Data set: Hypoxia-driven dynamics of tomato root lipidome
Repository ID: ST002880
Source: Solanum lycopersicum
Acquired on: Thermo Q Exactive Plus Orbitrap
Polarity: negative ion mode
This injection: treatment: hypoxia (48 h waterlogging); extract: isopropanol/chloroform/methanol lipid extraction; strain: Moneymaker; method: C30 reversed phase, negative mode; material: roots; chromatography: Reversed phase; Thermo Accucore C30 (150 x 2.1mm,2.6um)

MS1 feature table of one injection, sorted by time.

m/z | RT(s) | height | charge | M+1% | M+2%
113.0230 | 1700 | 2.7e5 | - | - | -
248.9724 | 1700 | 5.1e4 | - | - | -
997.8083 | 1702 | 1.6e5 | 1 | 62 | -
112.9459 | 1704 | 2.1e5 | - | - | -
482.1652 | 1704 | 1.0e5 | - | - | -
985.8080 | 1705 | 2.4e5 | 1 | 77 | -
480.1634 | 1709 | 1.9e5 | - | - | -
753.7133 | 1709 | 8.6e4 | - | - | -
248.9734 | 1709 | 6.6e4 | - | - | -
190.8796 | 1709 | 6.2e4 | - | - | -
146.9224 | 1710 | 8.4e4 | - | - | -
342.0530 | 1710 | 5.0e4 | - | - | -
649.6505 | 1712 | 6.3e4 | - | - | -
477.1614 | 1713 | 2.2e5 | - | - | -
174.8280 | 1715 | 5.5e4 | - | - | -
215.1284 | 1715 | 5.4e4 | - | - | -
369.2429 | 1715 | 5.0e4 | - | - | -
117.9350 | 1717 | 3.0e5 | - | - | -
112.9883 | 1717 | 2.0e5 | - | - | -
294.9503 | 1717 | 1.6e5 | - | - | -
314.0971 | 1717 | 1.1e5 | - | - | -
293.0492 | 1717 | 9.5e4 | - | - | -
164.8881 | 1717 | 6.4e4 | - | - | -
478.1631 | 1718 | 1.5e5 | - | - | -
272.0195 | 1718 | 7.4e4 | - | - | -
127.0364 | 1718 | 7.1e4 | - | - | -
146.9224 | 1720 | 7.1e4 | - | - | -
121.0282 | 1722 | 3.2e5 | - | - | -
280.8983 | 1722 | 2.0e5 | - | - | -
481.1619 | 1725 | 4.4e5 | - | - | -
286.8654 | 1726 | 2.2e5 | - | - | -
112.9977 | 1726 | 9.2e4 | - | - | -
146.9224 | 1730 | 5.7e4 | - | - | -
249.0874 | 1730 | 5.6e4 | - | - | -
211.8457 | 1730 | 5.6e4 | - | - | -
112.9802 | 1731 | 2.1e5 | - | - | -
112.9718 | 1731 | 5.9e4 | - | - | -
234.9235 | 1731 | 5.3e4 | - | - | -
520.9100 | 1733 | 6.4e4 | - | - | -
256.8749 | 1735 | 7.9e4 | - | - | -
677.6817 | 1735 | 5.0e4 | 1 | 68 | -
138.0184 | 1736 | 3.7e5 | - | - | -
287.8662 | 1736 | 3.6e5 | - | - | -
289.8663 | 1736 | 2.3e5 | - | - | -
248.9496 | 1736 | 5.6e4 | - | - | -
479.1612 | 1738 | 3.4e5 | - | - | -
292.8679 | 1738 | 2.3e5 | - | - | -
254.8753 | 1738 | 5.7e4 | - | - | -
485.1649 | 1739 | 9.5e4 | - | - | -
248.9467 | 1739 | 7.9e4 | - | - | -
248.8354 | 1739 | 4.9e4 | - | - | -
112.9457 | 1741 | 1.9e5 | - | - | -
112.9976 | 1741 | 9.3e4 | - | - | -
248.8316 | 1741 | 6.3e4 | - | - | -
146.9221 | 1741 | 5.9e4 | - | - | -
288.8650 | 1743 | 3.7e5 | - | - | -
286.0270 | 1743 | 7.3e4 | - | - | -
113.0238 | 1744 | 2.0e5 | - | - | -
146.9648 | 1748 | 1.8e5 | - | - | -
264.9344 | 1749 | 2.3e5 | - | - | -
170.9433 | 1749 | 2.2e5 | - | - | -
129.9745 | 1749 | 1.1e5 | - | - | -
172.9404 | 1749 | 9.2e4 | - | - | -
248.9733 | 1749 | 6.7e4 | - | - | -
519.1722 | 1749 | 5.5e4 | - | - | -
284.8671 | 1751 | 3.3e5 | - | - | -
144.0266 | 1751 | 1.5e5 | - | - | -
255.8221 | 1756 | 1.3e5 | - | - | -
112.9976 | 1756 | 7.3e4 | - | - | -
537.5253 | 1756 | 5.4e4 | - | - | -
355.0736 | 1757 | 5.9e4 | - | - | -
180.8550 | 1764 | 5.0e4 | - | - | -
209.8493 | 1765 | 4.4e5 | - | - | -
206.8502 | 1765 | 3.9e5 | - | - | -
257.8189 | 1765 | 1.7e5 | - | - | -
182.8607 | 1765 | 9.4e4 | - | - | -
216.8480 | 1765 | 9.4e4 | - | - | -
259.8156 | 1765 | 7.2e4 | - | - | -
177.8591 | 1767 | 1.5e5 | - | - | -
174.8601 | 1767 | 1.5e5 | - | - | -
483.1633 | 1767 | 8.1e4 | - | - | -
495.4784 | 1767 | 7.3e4 | - | - | -
258.8756 | 1769 | 1.2e5 | - | - | -
705.7133 | 1769 | 5.4e4 | 1 | 49 | -
252.8770 | 1770 | 7.9e4 | - | - | -
255.8761 | 1770 | 7.8e4 | - | - | -
182.8559 | 1770 | 7.1e4 | - | - | -
248.9735 | 1770 | 5.0e4 | - | - | -
509.4937 | 1772 | 6.5e4 | - | - | -
196.8539 | 1775 | 6.2e4 | - | - | -
180.8587 | 1777 | 2.2e5 | - | - | -
178.8582 | 1777 | 1.5e5 | - | - | -
369.2428 | 1778 | 5.5e4 | - | - | -
211.8501 | 1780 | 2.1e5 | - | - | -
112.9976 | 1780 | 8.2e4 | - | - | -
565.5565 | 1780 | 4.9e4 | - | - | -
113.0240 | 1782 | 1.5e5 | - | - | -
211.8457 | 1782 | 8.5e4 | - | - | -
416.2276 | 1787 | 2.6e5 | - | - | -
260.8778 | 1791 | 5.6e4 | - | - | -
